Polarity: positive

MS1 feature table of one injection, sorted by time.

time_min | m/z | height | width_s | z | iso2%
5.78 | 145.933 | 1.8e1 | 4 | - | -
5.80 | 579.133 | 2.7e1 | 10 | - | -
5.88 | 156.963 | 1.6e1 | 5 | - | -
5.88 | 258.891 | 1.5e1 | 6 | - | -
5.89 | 141.959 | 6.1e1 | 21 | - | -
5.89 | 100.507 | 1.9e1 | 4 | - | -
5.89 | 139.038 | 2.0e1 | 5 | - | -
5.90 | 237.960 | 3.4e1 | 5 | - | -
5.93 | 115.967 | 2.9e1 | 13 | - | -
5.93 | 143.955 | 1.6e1 | 2 | - | -
5.94 | 145.930 | 2.2e1 | 4 | - | -
5.95 | 130.005 | 1.2e1 | 3 | - | -
5.95 | 149.947 | 1.0e1 | 3 | - | -
5.96 | 117.936 | 1.0e1 | 4 | - | -
5.97 | 112.959 | 2.3e1 | 13 | - | -
5.98 | 111.983 | 3.0e1 | 17 | - | -
5.99 | 1461.732 | 3.0e1 | 4 | - | -
6.00 | 111.987 | 2.5e1 | 9 | - | -
6.00 | 182.980 | 1.9e1 | 5 | - | -
6.01 | 171.995 | 1.8e1 | 8 | - | -
6.05 | 100.508 | 1.9e1 | 19 | - | -
6.08 | 659.191 | 4.1e1 | 4 | - | -
6.09 | 186.954 | 5.6e1 | 6 | - | -
6.09 | 115.963 | 2.4e1 | 12 | - | -
6.11 | 689.203 | 6.0e1 | 7 | 1 | -
6.11 | 156.966 | 1.7e1 | 7 | - | -
6.12 | 117.933 | 1.0e1 | 4 | - | -
6.14 | 102.019 | 1.1e1 | 4 | - | -
6.16 | 114.970 | 1.6e1 | 10 | - | -
6.16 | 100.011 | 1.0e1 | 5 | - | -
6.17 | 186.959 | 6.0e1 | 5 | - | -
6.18 | 159.965 | 2.0e1 | 8 | - | -
6.18 | 182.971 | 1.5e1 | 4 | - | -
6.20 | 111.983 | 3.5e1 | 15 | - | -
6.21 | 117.965 | 1.0e1 | 4 | - | -
6.22 | 115.968 | 2.2e1 | 8 | - | -
6.23 | 145.933 | 2.5e1 | 8 | - | -
6.27 | 149.961 | 1.0e1 | 4 | - | -
6.29 | 171.989 | 1.9e1 | 6 | - | -
6.32 | 301.246 | 1.6e1 | 4 | - | -
6.33 | 430.128 | 3.9e1 | 5 | - | -
6.33 | 257.223 | 1.1e1 | 5 | - | -
6.34 | 112.955 | 1.9e1 | 6 | - | -
6.35 | 141.956 | 4.7e1 | 4 | - | -
6.35 | 478.146 | 1.8e1 | 6 | - | -
6.35 | 431.131 | 1.2e1 | 5 | - | -
6.38 | 117.933 | 1.1e1 | 5 | - | -
6.38 | 115.965 | 2.7e1 | 16 | - | -
6.39 | 154.993 | 1.8e1 | 5 | - | -
6.39 | 258.884 | 1.7e1 | 9 | - | -
6.40 | 139.988 | 1.6e1 | 6 | - | -
6.41 | 156.965 | 1.9e1 | 6 | - | -
6.42 | 547.282 | 1.4e1 | 4 | - | -
6.44 | 195.138 | 2.5e1 | 5 | - | -
6.45 | 171.994 | 2.5e1 | 12 | - | -
6.45 | 126.954 | 9.8e0 | 7 | - | -
6.48 | 141.957 | 5.4e1 | 5 | - | -
6.49 | 141.960 | 6.7e1 | 19 | - | -
6.49 | 111.520 | 1.0e1 | 4 | - | -
6.49 | 169.979 | 2.0e1 | 4 | - | -
6.50 | 114.970 | 2.0e1 | 14 | - | -
6.52 | 156.964 | 1.8e1 | 4 | - | -
6.54 | 139.993 | 1.1e1 | 5 | - | -
6.55 | 186.960 | 6.1e1 | 4 | - | -
6.55 | 182.978 | 2.2e1 | 6 | - | -
6.57 | 112.958 | 1.7e1 | 5 | - | -
6.60 | 115.966 | 2.5e1 | 7 | - | -
6.60 | 169.978 | 2.2e1 | 7 | - | -
6.61 | 315.224 | 1.2e1 | 5 | - | -
6.62 | 171.997 | 2.0e1 | 5 | - | -
6.63 | 171.992 | 2.1e1 | 23 | - | -
6.66 | 115.964 | 2.6e1 | 9 | - | -
6.66 | 258.883 | 1.5e1 | 4 | - | -
6.66 | 100.508 | 2.1e1 | 35 | - | -
6.67 | 159.966 | 2.1e1 | 4 | - | -
6.68 | 114.976 | 1.6e1 | 6 | - | -
6.68 | 126.959 | 1.1e1 | 7 | - | -
6.69 | 182.971 | 2.0e1 | 3 | - | -
6.71 | 169.977 | 2.5e1 | 5 | - | -
6.72 | 111.525 | 1.3e1 | 5 | - | -
6.72 | 112.516 | 1.0e1 | 3 | - | -
6.73 | 241.889 | 2.1e1 | 4 | - | -
6.73 | 258.888 | 2.0e1 | 7 | - | -
6.74 | 143.956 | 1.9e1 | 5 | - | -
6.74 | 114.965 | 1.3e1 | 7 | - | -
6.76 | 159.963 | 2.0e1 | 6 | - | -
6.82 | 112.958 | 2.4e1 | 11 | - | -
6.82 | 141.959 | 6.4e1 | 13 | - | -
6.83 | 111.984 | 3.7e1 | 14 | - | -
6.83 | 126.961 | 1.1e1 | 3 | - | -
6.85 | 114.968 | 2.1e1 | 5 | - | -
6.88 | 143.959 | 2.0e1 | 9 | - | -
6.89 | 102.094 | 1.0e1 | 3 | - | -
6.90 | 141.961 | 6.3e1 | 4 | - | -
6.91 | 115.965 | 2.6e1 | 7 | - | -
6.91 | 158.001 | 1.5e1 | 2 | - | -
6.93 | 117.954 | 1.0e1 | 4 | - | -
6.95 | 112.516 | 1.1e1 | 10 | - | -
7.01 | 111.978 | 2.3e1 | 4 | - | -
7.01 | 154.994 | 2.1e1 | 3 | - | -
7.01 | 497.137 | 1.9e1 | 5 | - | -
7.01 | 149.951 | 1.3e1 | 4 | - | -
7.02 | 143.959 | 1.9e1 | 4 | - | -
7.04 | 303.886 | 1.7e1 | 6 | - | -
7.05 | 159.963 | 2.3e1 | 6 | - | -
7.08 | 156.963 | 1.4e1 | 6 | - | -
7.09 | 169.978 | 3.1e1 | 22 | - | -
7.09 | 529.156 | 1.1e1 | 5 | - | -
7.09 | 114.964 | 1.6e1 | 6 | - | -
7.09 | 149.947 | 1.5e1 | 4 | - | -
7.10 | 111.520 | 1.6e1 | 13 | - | -
7.10 | 157.997 | 1.1e1 | 9 | - | -
7.11 | 154.992 | 2.2e1 | 8 | - | -
7.12 | 141.961 | 6.3e1 | 3 | - | -
7.13 | 383.151 | 2.3e1 | 2 | - | -
7.13 | 102.086 | 1.1e1 | 6 | - | -
7.15 | 195.134 | 5.6e1 | 6 | - | -
7.15 | 528.147 | 2.4e1 | 3 | - | -
7.16 | 111.983 | 3.2e1 | 26 | - | -
7.16 | 115.967 | 2.8e1 | 7 | - | -
7.16 | 139.986 | 2.1e1 | 6 | - | -
7.17 | 387.142 | 1.1e1 | 4 | - | -
7.17 | 117.960 | 1.0e1 | 4 | - | -
7.17 | 113.014 | 1.0e1 | 11 | - | -
7.18 | 307.087 | 2.1e1 | 3 | - | -
7.18 | 100.511 | 1.9e1 | 5 | - | -
7.18 | 143.958 | 1.6e1 | 7 | - | -
7.19 | 294.218 | 3.0e1 | 4 | - | -
7.19 | 182.984 | 1.7e1 | 5 | - | -
7.19 | 158.002 | 1.4e1 | 4 | - | -
7.20 | 154.988 | 2.0e1 | 3 | - | -
7.21 | 114.970 | 1.6e1 | 13 | - | -
7.22 | 112.961 | 2.2e1 | 4 | - | -
7.22 | 497.137 | 2.1e1 | 4 | - | -
7.24 | 171.995 | 2.1e1 | 4 | - | -
7.24 | 159.961 | 1.8e1 | 3 | - | -
7.24 | 157.999 | 9.3e0 | 4 | - | -
7.26 | 138.966 | 1.1e1 | 3 | - | -
7.27 | 126.961 | 1.2e1 | 5 | - | -
7.28 | 154.996 | 1.6e1 | 3 | - | -
7.28 | 528.148 | 1.3e1 | 4 | - | -
7.28 | 111.522 | 1.3e1 | 4 | - | -
7.28 | 184.973 | 1.1e1 | 5 | - | -
7.29 | 186.959 | 5.5e1 | 5 | - | -
7.31 | 182.975 | 2.1e1 | 5 | - | -
7.31 | 145.930 | 1.9e1 | 10 | - | -
7.31 | 527.157 | 4.7e1 | 6 | - | -
7.31 | 111.518 | 1.7e1 | 9 | - | -
7.31 | 102.091 | 1.4e1 | 3 | - | -
7.32 | 110.018 | 2.8e1 | 42 | - | -
7.32 | 100.507 | 2.4e1 | 17 | - | -
7.35 | 154.991 | 2.7e1 | 6 | - | -
7.35 | 112.960 | 2.5e1 | 7 | - | -
7.35 | 159.963 | 2.1e1 | 11 | - | -
7.36 | 141.956 | 5.5e1 | 5 | - | -
7.36 | 115.965 | 2.7e1 | 27 | - | -
7.37 | 143.958 | 1.6e1 | 3 | - | -
7.40 | 241.886 | 2.2e1 | 6 | - | -
7.41 | 140.997 | 9.9e0 | 7 | - | -
7.42 | 158.000 | 1.7e1 | 4 | - | -
7.42 | 117.934 | 1.1e1 | 10 | - | -
7.42 | 115.965 | 2.7e1 | 27 | - | -
7.42 | 184.985 | 2.1e1 | 5 | - | -
7.45 | 176.974 | 1.4e1 | 8 | - | -
7.46 | 114.972 | 1.7e1 | 15 | - | -
7.47 | 111.982 | 3.1e1 | 3 | - | -
7.48 | 143.959 | 1.9e1 | 4 | - | -
7.48 | 140.991 | 1.1e1 | 3 | - | -
7.50 | 147.117 | 2.5e1 | 8 | - | -
7.50 | 111.520 | 1.3e1 | 8 | - | -
7.50 | 153.971 | 1.1e1 | 3 | - | -
7.53 | 145.937 | 2.0e1 | 2 | - | -
7.53 | 251.128 | 1.8e1 | 7 | - | -
7.53 | 323.081 | 3.8e1 | 5 | - | -
7.53 | 303.887 | 1.1e1 | 4 | - | -
7.54 | 165.127 | 4.9e1 | 7 | - | -
7.54 | 156.969 | 1.8e1 | 3 | - | -
7.55 | 241.887 | 2.1e1 | 5 | - | -
7.55 | 112.957 | 2.1e1 | 8 | - | -
7.56 | 100.509 | 2.0e1 | 11 | - | -
7.57 | 283.066 | 1.8e1 | 2 | - | -
7.58 | 266.059 | 4.4e1 | 7 | - | -
7.58 | 156.964 | 1.7e1 | 3 | - | -
7.59 | 159.962 | 1.6e1 | 3 | - | -
7.59 | 117.932 | 1.0e1 | 5 | - | -
7.59 | 110.019 | 3.5e1 | 12 | - | -
7.59 | 196.142 | 1.4e1 | 4 | - | -
7.60 | 267.065 | 2.3e1 | 4 | - | -
7.60 | 241.892 | 1.7e1 | 4 | - | -
7.60 | 323.084 | 1.3e1 | 3 | - | -
7.61 | 307.086 | 5.9e1 | 7 | - | -
7.61 | 366.148 | 5.2e1 | 6 | 1 | -
7.61 | 385.170 | 3.7e1 | 4 | - | -
7.61 | 111.982 | 3.0e1 | 7 | - | -
7.61 | 387.165 | 2.2e1 | 6 | - | -
7.61 | 177.128 | 2.2e1 | 5 | - | -
7.61 | 143.958 | 1.7e1 | 5 | - | -
7.63 | 149.132 | 2.9e1 | 8 | - | -
7.65 | 137.989 | 1.1e1 | 5 | - | -
7.67 | 159.966 | 2.1e1 | 8 | - | -
7.67 | 111.521 | 1.5e1 | 13 | - | -
7.68 | 135.118 | 1.6e1 | 5 | - | -
7.69 | 271.085 | 4.6e1 | 3 | - | -
7.69 | 162.139 | 2.3e1 | 3 | - | -
7.69 | 137.132 | 1.7e1 | 7 | - | -
7.70 | 154.990 | 2.2e1 | 5 | - | -
7.70 | 111.518 | 1.9e1 | 7 | - | -
7.70 | 112.517 | 1.3e1 | 5 | - | -
7.70 | 237.148 | 4.3e1 | 7 | - | -
7.70 | 483.241 | 4.1e1 | 6 | - | -
7.71 | 105.065 | 1.2e1 | 5 | - | -
7.72 | 237.143 | 3.1e1 | 5 | - | -
7.72 | 133.098 | 1.8e1 | 5 | - | -
7.72 | 277.088 | 1.4e1 | 3 | - | -
7.72 | 117.960 | 1.2e1 | 15 | - | -
7.73 | 180.148 | 3.7e1 | 8 | - | -
7.75 | 114.973 | 1.5e1 | 4 | - | -
7.75 | 113.016 | 1.4e1 | 7 | - | -
7.77 | 137.992 | 1.3e1 | 3 | - | -
7.78 | 154.991 | 2.6e1 | 7 | - | -
7.78 | 145.929 | 2.2e1 | 6 | - | -
7.79 | 139.984 | 2.5e1 | 9 | - | -
7.80 | 112.958 | 2.1e1 | 7 | - | -
7.81 | 111.985 | 3.2e1 | 19 | - | -
7.83 | 143.962 | 2.2e1 | 11 | - | -
7.83 | 137.987 | 1.3e1 | 5 | - | -
7.84 | 176.965 | 1.1e1 | 5 | - | -
7.85 | 169.982 | 2.2e1 | 7 | - | -
7.86 | 184.984 | 1.7e1 | 4 | - | -
7.86 | 115.965 | 3.2e1 | 13 | - | -
7.88 | 114.969 | 1.6e1 | 7 | - | -
7.89 | 241.887 | 2.1e1 | 3 | - | -
7.89 | 156.964 | 1.5e1 | 4 | - | -
7.89 | 144.983 | 9.4e0 | 6 | - | -
7.90 | 171.991 | 2.2e1 | 18 | - | -
7.92 | 159.962 | 2.3e1 | 4 | - | -
7.92 | 145.923 | 1.9e1 | 6 | - | -
7.93 | 258.890 | 1.4e1 | 3 | - | -
7.95 | 607.309 | 4.5e1 | 6 | - | -
7.96 | 639.245 | 4.8e1 | 7 | - | -
7.96 | 302.257 | 1.5e1 | 3 | - | -
7.97 | 141.959 | 6.5e1 | 40 | - | -
7.97 | 550.301 | 6.1e1 | 4 | - | -
7.97 | 258.886 | 1.9e1 | 3 | - | -
7.97 | 514.281 | 1.0e1 | 4 | - | -
7.98 | 531.292 | 3.9e1 | 9 | - | -
7.98 | 111.519 | 1.9e1 | 3 | - | -
7.98 | 117.961 | 1.0e1 | 5 | - | -
7.99 | 184.985 | 2.0e1 | 3 | - | -
8.00 | 299.233 | 2.1e1 | 3 | - | -
8.01 | 111.982 | 3.6e1 | 14 | - | -
8.01 | 532.284 | 1.1e1 | 5 | - | -
8.01 | 112.521 | 1.0e1 | 3 | - | -
8.03 | 159.965 | 2.1e1 | 6 | - | -
8.03 | 303.884 | 1.5e1 | 5 | - | -
8.03 | 140.989 | 1.3e1 | 5 | - | -
8.03 | 147.967 | 1.0e1 | 3 | - | -
8.04 | 171.995 | 2.2e1 | 7 | - | -
8.07 | 100.508 | 2.8e1 | 32 | - | -
8.08 | 114.969 | 2.0e1 | 7 | - | -
8.08 | 112.963 | 2.4e1 | 10 | - | -
8.08 | 117.953 | 1.3e1 | 4 | - | -
8.09 | 115.967 | 2.9e1 | 9 | - | -
8.10 | 113.016 | 1.4e1 | 2 | - | -
8.11 | 114.966 | 1.4e1 | 5 | - | -
8.13 | 156.968 | 2.4e1 | 5 | - | -
8.13 | 171.991 | 1.7e1 | 4 | - | -
8.13 | 117.964 | 1.1e1 | 7 | - | -
8.14 | 145.929 | 1.9e1 | 5 | - | -
8.14 | 243.890 | 1.0e1 | 6 | - | -
8.15 | 126.959 | 1.1e1 | 6 | - | -
8.16 | 143.957 | 2.1e1 | 12 | - | -
8.16 | 100.012 | 1.0e1 | 5 | - | -
8.17 | 111.984 | 3.8e1 | 13 | - | -
8.17 | 142.958 | 1.1e1 | 4 | - | -
8.19 | 149.022 | 1.5e1 | 7 | - | -
8.19 | 158.005 | 1.2e1 | 4 | - | -
8.20 | 169.979 | 2.6e1 | 8 | - | -
8.21 | 159.967 | 1.8e1 | 5 | - | -
8.22 | 258.886 | 2.1e1 | 6 | - | -
8.22 | 113.018 | 1.3e1 | 7 | - | -
8.22 | 112.521 | 1.1e1 | 5 | - | -
8.23 | 139.988 | 2.9e1 | 13 | - | -
8.23 | 154.994 | 2.3e1 | 5 | - | -
8.24 | 114.969 | 1.8e1 | 8 | - | -
8.24 | 241.889 | 2.7e1 | 6 | - | -
8.25 | 154.989 | 2.6e1 | 8 | - | -
8.26 | 153.977 | 1.1e1 | 4 | - | -
8.26 | 138.966 | 1.0e1 | 3 | - | -
8.28 | 117.937 | 1.0e1 | 6 | - | -
8.29 | 149.948 | 1.1e1 | 6 | - | -
8.30 | 228.198 | 1.5e1 | 6 | - | -
8.31 | 115.966 | 2.7e1 | 8 | - | -
8.31 | 159.968 | 1.9e1 | 6 | - | -
8.32 | 145.930 | 1.7e1 | 6 | - | -
8.35 | 114.974 | 2.4e1 | 7 | - | -
8.35 | 140.998 | 1.3e1 | 7 | - | -
8.37 | 145.954 | 1.3e1 | 6 | - | -
8.41 | 186.959 | 6.6e1 | 8 | - | -
8.41 | 169.980 | 2.5e1 | 10 | - | -
8.41 | 111.521 | 1.7e1 | 5 | - | -
8.43 | 100.509 | 2.4e1 | 5 | - | -
8.44 | 157.999 | 1.6e1 | 5 | - | -
8.45 | 143.960 | 2.4e1 | 8 | - | -
8.46 | 172.978 | 1.3e1 | 8 | - | -
8.47 | 241.883 | 2.8e1 | 8 | - | -
8.47 | 201.004 | 9.7e0 | 7 | - | -
8.48 | 139.988 | 2.7e1 | 12 | - | -
8.48 | 171.990 | 2.2e1 | 9 | - | -
8.48 | 145.932 | 1.7e1 | 5 | - | -
8.49 | 100.506 | 2.9e1 | 11 | - | -
8.49 | 184.984 | 2.1e1 | 6 | - | -
8.50 | 115.965 | 2.8e1 | 9 | - | -
8.51 | 110.017 | 3.9e1 | 34 | - | -
8.51 | 275.889 | 1.0e1 | 3 | - | -
8.52 | 258.887 | 2.2e1 | 5 | - | -
8.53 | 111.521 | 1.8e1 | 8 | - | -
8.54 | 139.984 | 3.2e1 | 9 | - | -
8.54 | 126.962 | 1.2e1 | 4 | - | -
8.57 | 141.961 | 6.4e1 | 4 | - | -
8.57 | 182.978 | 2.5e1 | 3 | - | -
8.57 | 156.970 | 2.4e1 | 6 | - | -
8.57 | 140.958 | 9.3e0 | 3 | - | -
8.57 | 112.961 | 2.5e1 | 10 | - | -
8.57 | 112.517 | 1.4e1 | 19 | - | -
8.57 | 113.013 | 1.1e1 | 19 | - | -
8.60 | 165.990 | 1.0e1 | 4 | - | -
8.61 | 111.984 | 4.5e1 | 13 | - | -
8.63 | 184.978 | 2.3e1 | 12 | - | -
8.63 | 169.979 | 2.2e1 | 4 | - | -
8.63 | 236.943 | 1.2e1 | 3 | - | -
8.63 | 139.985 | 3.5e1 | 7 | - | -
8.66 | 111.518 | 2.4e1 | 10 | - | -
8.68 | 143.958 | 2.6e1 | 9 | - | -
8.68 | 113.018 | 1.0e1 | 5 | - | -
8.69 | 258.886 | 1.9e1 | 10 | - | -
8.69 | 159.962 | 1.8e1 | 4 | - | -
8.70 | 110.019 | 3.5e1 | 8 | - | -
8.70 | 241.886 | 3.4e1 | 4 | - | -
8.70 | 303.887 | 1.8e1 | 4 | - | -
8.71 | 115.968 | 2.3e1 | 3 | - | -
8.74 | 156.964 | 1.9e1 | 5 | - | -
8.76 | 149.954 | 1.2e1 | 4 | - | -
8.77 | 143.958 | 2.4e1 | 9 | - | -
8.78 | 100.508 | 2.8e1 | 11 | - | -
8.79 | 113.014 | 1.2e1 | 11 | - | -
8.79 | 241.889 | 2.6e1 | 4 | - | -
8.80 | 275.882 | 1.0e1 | 3 | - | -
8.81 | 110.524 | 1.2e1 | 4 | - | -
8.82 | 112.958 | 1.8e1 | 5 | - | -
8.83 | 115.964 | 3.1e1 | 28 | - | -
8.83 | 154.989 | 3.0e1 | 10 | - | -
8.84 | 171.994 | 2.5e1 | 19 | - | -
8.84 | 117.959 | 1.5e1 | 6 | - | -
8.85 | 149.950 | 1.4e1 | 5 | - | -
8.86 | 241.881 | 2.7e1 | 4 | - | -
8.86 | 157.997 | 1.2e1 | 6 | - | -
8.86 | 236.945 | 1.0e1 | 3 | - | -
8.87 | 100.510 | 2.3e1 | 5 | - | -
8.87 | 159.965 | 2.1e1 | 6 | - | -
8.87 | 111.517 | 1.9e1 | 8 | - | -
8.87 | 147.963 | 1.2e1 | 3 | - | -
8.89 | 110.018 | 3.9e1 | 29 | - | -
8.89 | 100.011 | 1.0e1 | 11 | - | -
8.90 | 169.980 | 2.7e1 | 7 | - | -
8.90 | 143.956 | 2.1e1 | 5 | - | -
8.96 | 236.939 | 1.1e1 | 7 | - | -
8.96 | 112.958 | 2.0e1 | 10 | - | -
8.97 | 184.979 | 2.3e1 | 5 | - | -
8.98 | 159.961 | 2.2e1 | 8 | - | -
8.99 | 100.510 | 2.8e1 | 4 | - | -
8.99 | 153.987 | 1.1e1 | 4 | - | -
9.00 | 143.958 | 2.7e1 | 11 | - | -
9.01 | 140.995 | 1.5e1 | 4 | - | -
9.01 | 114.972 | 1.7e1 | 5 | - | -
9.03 | 149.952 | 1.4e1 | 3 | - | -
9.07 | 100.508 | 3.5e1 | 11 | - | -
9.07 | 169.975 | 2.8e1 | 10 | - | -
9.07 | 145.926 | 1.2e1 | 8 | - | -
9.07 | 110.518 | 1.0e1 | 6 | - | -
9.08 | 140.993 | 1.9e1 | 7 | - | -
9.09 | 366.041 | 1.5e1 | 6 | - | -
9.09 | 113.012 | 1.2e1 | 8 | - | -
9.09 | 140.959 | 1.2e1 | 3 | - | -
9.10 | 466.216 | 5.0e1 | 7 | - | -
9.11 | 404.206 | 6.6e1 | 9 | - | -
9.11 | 486.093 | 3.7e1 | 11 | - | -
9.11 | 796.357 | 2.2e1 | 4 | - | -
9.12 | 489.112 | 1.3e1 | 7 | - | -
9.12 | 281.099 | 2.3e1 | 8 | - | -
9.12 | 434.245 | 1.1e1 | 3 | - | -
9.13 | 153.982 | 1.0e1 | 5 | - | -
9.14 | 114.976 | 1.1e1 | 3 | - | -
9.15 | 474.244 | 1.6e1 | 9 | - | -
9.16 | 141.957 | 6.3e1 | 5 | - | -
9.16 | 139.993 | 2.7e1 | 7 | - | -
9.17 | 241.886 | 3.0e1 | 10 | - | -
9.17 | 145.931 | 2.0e1 | 3 | - | -
9.18 | 466.222 | 3.6e1 | 3 | - | -
9.18 | 112.960 | 2.7e1 | 9 | - | -
